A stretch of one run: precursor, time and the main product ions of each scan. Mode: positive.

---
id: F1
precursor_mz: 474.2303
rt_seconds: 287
mz: [121.066,121.103,125.049,129.070,131.089,157.101,168.068,168.107,175.116,179.082,194.121,195.124,225.091,233.083,235.146,245.076,245.141,253.157,261.115,262.115,263.086,281.154,282.157,291.139,292.141,301.103,319.113,471.202]
relInt: [56,101,110,63,62,62,97,64,72,57,890,122,110,125,106,105,87,172,441,77,259,999,149,543,96,135,78,79]

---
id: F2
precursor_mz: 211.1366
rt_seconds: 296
mz: [67.053,77.039,81.033,81.070,83.050,93.069,95.051,105.035,105.069,106.038,107.090,119.091,129.070,131.091,149.063,150.065,151.112]
relInt: [32,118,49,52,36,32,105,999,41,45,33,31,33,40,472,52,28]

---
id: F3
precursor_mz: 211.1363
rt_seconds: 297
mz: [77.039,79.053,81.070,83.050,93.070,95.048,95.086,105.035,105.071,106.038,131.087,137.099,149.062,150.066,197.018]
relInt: [78,36,42,31,42,145,45,999,30,80,45,45,587,92,36]

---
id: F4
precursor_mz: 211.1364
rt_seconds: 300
mz: [67.057,77.040,79.055,81.033,81.069,83.050,83.087,91.054,93.071,95.050,96.055,105.035,105.070,106.038,107.085,109.067,129.068,131.086,147.117,149.062,149.100,150.064,151.117]
relInt: [34,43,33,42,64,97,30,45,37,132,28,999,39,44,33,35,30,34,27,529,33,33,28]

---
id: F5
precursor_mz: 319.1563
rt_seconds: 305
mz: [81.070,105.034,106.038,119.089,121.100,149.063,150.064,151.073,159.117,163.112,191.047,197.017,197.119,215.020,227.064,319.156]
relInt: [54,109,82,60,89,143,107,114,73,78,55,56,265,69,56,999]

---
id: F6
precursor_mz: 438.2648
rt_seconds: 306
mz: [95.049,109.102,111.079,121.102,123.080,133.103,135.081,147.119,174.107,180.104,181.107,182.121,194.120,197.014,209.134,225.152,237.197,245.072,249.148,251.128,263.089,265.195,266.201,293.191,419.241,435.276,436.205,436.282]
relInt: [24,29,25,45,59,28,33,29,27,234,24,84,55,26,26,22,97,22,29,33,30,203,22,140,23,999,38,370]

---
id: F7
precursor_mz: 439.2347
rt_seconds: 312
mz: [91.054,99.044,107.086,119.086,123.081,125.099,127.077,133.103,135.082,143.088,147.119,159.120,163.114,183.118,184.075,197.013,215.020,233.079,245.070,251.088,263.085,267.060,267.123,309.094,436.280,437.219,437.258,439.235]
relInt: [30,36,55,31,51,65,36,65,41,47,40,51,54,38,57,41,41,44,38,44,48,31,57,31,303,55,204,999]

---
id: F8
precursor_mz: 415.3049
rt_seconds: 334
mz: [81.071,85.028,97.103,105.035,107.086,119.088,131.088,133.067,153.091,187.148,217.086,227.128,263.088,412.307,413.258,413.292,415.305]
relInt: [43,35,38,28,31,33,28,35,31,26,30,34,27,63,47,71,999]

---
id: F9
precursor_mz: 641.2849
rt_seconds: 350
mz: [125.097,149.061,151.077,205.121,227.129,228.132,245.070,263.082,291.195,295.228,301.098,319.109,324.144,327.251,331.189,335.188,335.221,336.223,337.107,337.237,415.164,453.131,453.180,454.182,471.192,472.195,639.336,641.285]
relInt: [75,51,63,52,692,97,109,252,53,74,130,74,77,47,80,46,298,51,208,95,128,56,723,258,434,91,74,999]

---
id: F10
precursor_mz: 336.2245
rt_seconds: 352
mz: [94.066,105.033,109.102,135.119,145.100,149.060,150.065,152.108,195.099,197.012,205.123,215.025,229.075,231.090,247.088,285.066,294.244,336.225]
relInt: [121,427,144,128,132,395,238,135,132,127,155,282,153,160,335,139,468,999]

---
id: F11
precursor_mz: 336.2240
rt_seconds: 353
mz: [89.024,93.072,105.034,121.100,135.082,145.099,149.061,151.067,151.117,179.001,195.100,215.024,216.025,229.078,231.098,245.071,247.085,294.244,336.223]
relInt: [287,273,566,240,232,229,662,237,210,331,306,508,243,367,240,259,293,751,999]

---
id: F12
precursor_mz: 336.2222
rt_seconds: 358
mz: [83.085,105.034,107.086,149.061,150.062,151.064,197.018,215.023,247.087,259.174,267.054,285.066,294.245,334.208,336.224]
relInt: [357,748,258,890,517,258,302,999,557,292,265,415,340,299,822]

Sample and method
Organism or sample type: Homo sapiens
Mass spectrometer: maXis
Study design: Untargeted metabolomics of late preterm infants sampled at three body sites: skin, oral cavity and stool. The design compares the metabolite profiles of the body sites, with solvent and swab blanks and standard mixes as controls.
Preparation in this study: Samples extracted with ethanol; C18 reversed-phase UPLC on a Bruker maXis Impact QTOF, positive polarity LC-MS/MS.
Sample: method: C18 RP-UPLC maXis Impact positive mode; material: feces; clinical group: healthy late preterm infant
